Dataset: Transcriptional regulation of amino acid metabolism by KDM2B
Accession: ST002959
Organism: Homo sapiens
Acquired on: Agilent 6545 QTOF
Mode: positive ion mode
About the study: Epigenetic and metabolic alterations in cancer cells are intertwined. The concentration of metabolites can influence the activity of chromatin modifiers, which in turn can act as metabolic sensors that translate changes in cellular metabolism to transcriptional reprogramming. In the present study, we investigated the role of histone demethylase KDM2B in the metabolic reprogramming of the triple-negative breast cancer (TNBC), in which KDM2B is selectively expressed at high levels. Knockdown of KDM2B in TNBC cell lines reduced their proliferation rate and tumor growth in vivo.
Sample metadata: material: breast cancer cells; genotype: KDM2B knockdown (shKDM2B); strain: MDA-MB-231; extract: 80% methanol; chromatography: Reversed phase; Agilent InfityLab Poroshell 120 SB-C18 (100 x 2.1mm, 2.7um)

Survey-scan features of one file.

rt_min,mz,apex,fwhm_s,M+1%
12.83,303.2634,1.8e5,5,-
12.83,334.0858,1.8e5,5,-
12.84,163.1476,7.2e5,4,19
12.84,287.2324,4.5e5,6,-
12.84,177.1380,2.3e5,48,-
12.84,361.1533,2.0e5,6,-
12.84,282.1461,1.8e5,5,-
12.85,174.9878,3.0e5,8,-
12.85,151.1115,2.1e5,83,-
12.85,213.1841,1.8e5,4,-
12.87,205.1216,1.8e5,7,-
12.88,117.0910,3.2e5,10,-
12.88,1125.8449,2.2e5,6,79
12.89,349.2111,1.1e6,5,24
12.89,113.0960,2.8e5,4,-
12.89,167.0223,2.4e5,5,-
12.89,330.2626,2.1e5,8,-
12.89,131.0102,2.0e5,12,-
12.90,223.1324,2.6e5,3,-
12.90,332.3226,1.7e5,8,-
12.90,409.3847,1.7e5,93,-
12.91,419.3152,1.0e6,3,-
12.91,195.1138,3.9e5,7,-
12.91,135.0802,2.9e5,23,-
12.91,225.1841,1.9e5,8,-
12.91,316.2113,1.9e5,5,-
12.92,302.2318,4.0e5,17,-
12.92,328.2110,1.7e5,4,-
12.93,163.1326,2.2e5,3,-
12.96,215.1635,4.4e5,6,-
12.96,260.2211,2.7e5,5,-
12.96,247.1639,1.8e5,4,-
12.96,130.9626,1.8e5,10,-
12.97,197.1642,1.3e6,6,-
12.97,232.1899,3.7e5,17,-
12.98,305.2790,5.7e5,7,-
12.98,191.1536,3.8e5,88,-
12.98,163.1113,3.4e5,5,-
12.98,123.0803,3.4e5,8,-
12.98,320.2058,3.2e5,5,-
12.98,117.1022,3.2e5,6,-
12.98,127.1115,1.8e5,14,-
12.99,273.2528,1.3e6,7,14
12.99,823.5138,7.5e5,5,48
12.99,174.9878,3.3e5,12,-
12.99,713.4486,1.8e5,5,52
13.00,243.1947,4.9e5,5,-
13.00,461.2443,1.8e5,5,-
13.00,201.1479,1.7e5,4,-
13.02,366.2372,4.2e5,5,40
13.02,283.2007,3.8e5,5,-
13.02,679.4360,2.7e5,5,34
13.02,242.2107,2.4e5,5,-
13.02,469.2321,2.2e5,4,80
13.02,438.2462,2.1e5,5,51
13.02,882.5865,2.0e5,3,-
13.02,265.1428,2.0e5,5,-
13.03,257.2212,3.8e5,4,-
13.03,441.2716,3.0e5,6,-
13.03,136.1117,2.4e5,25,-
13.03,255.2422,2.0e5,7,-
13.03,867.5383,1.8e5,3,-
13.03,706.4408,1.7e5,5,72
13.04,270.2058,2.6e5,5,-
13.04,203.1060,2.3e5,8,-
13.04,193.1583,1.9e5,9,-
13.04,859.5119,1.7e5,4,54
13.04,352.1865,1.7e5,3,-
13.05,279.0921,1.5e6,4,21
13.05,434.2741,4.0e5,5,50
13.05,450.2680,3.5e5,2,-
13.05,227.2111,2.3e5,6,-
13.06,117.0909,3.3e5,8,-
13.11,1143.7908,1.2e6,4,79
13.11,476.1830,5.9e5,4,20
13.11,437.3106,5.3e5,6,23
13.11,475.3643,4.5e5,7,43
13.11,826.5767,3.9e5,5,62
13.11,773.4928,3.1e5,4,55
13.11,447.3333,2.2e5,7,-
13.11,460.2116,1.8e5,5,-
13.12,407.3009,1.4e6,6,-
13.12,291.1915,5.2e5,5,-
13.12,310.1637,3.3e5,5,-
13.12,824.6012,1.8e5,4,-
13.13,435.3310,1.1e6,6,-
13.13,503.2013,1.8e5,6,-
13.13,462.3430,1.7e5,6,-
13.14,361.2320,3.0e5,5,-
13.14,616.4779,2.4e5,5,-
13.14,236.2001,1.7e5,5,-
13.15,230.2111,3.3e5,3,-
13.16,271.1899,4.3e5,5,-
13.16,257.1741,3.4e5,6,-
13.16,225.1953,2.1e5,4,-
13.16,274.2006,2.1e5,6,-
13.18,302.2316,4.6e5,7,15
13.18,136.0213,3.1e5,25,-
13.18,353.2218,2.7e5,6,34
13.19,177.1270,3.6e5,3,-
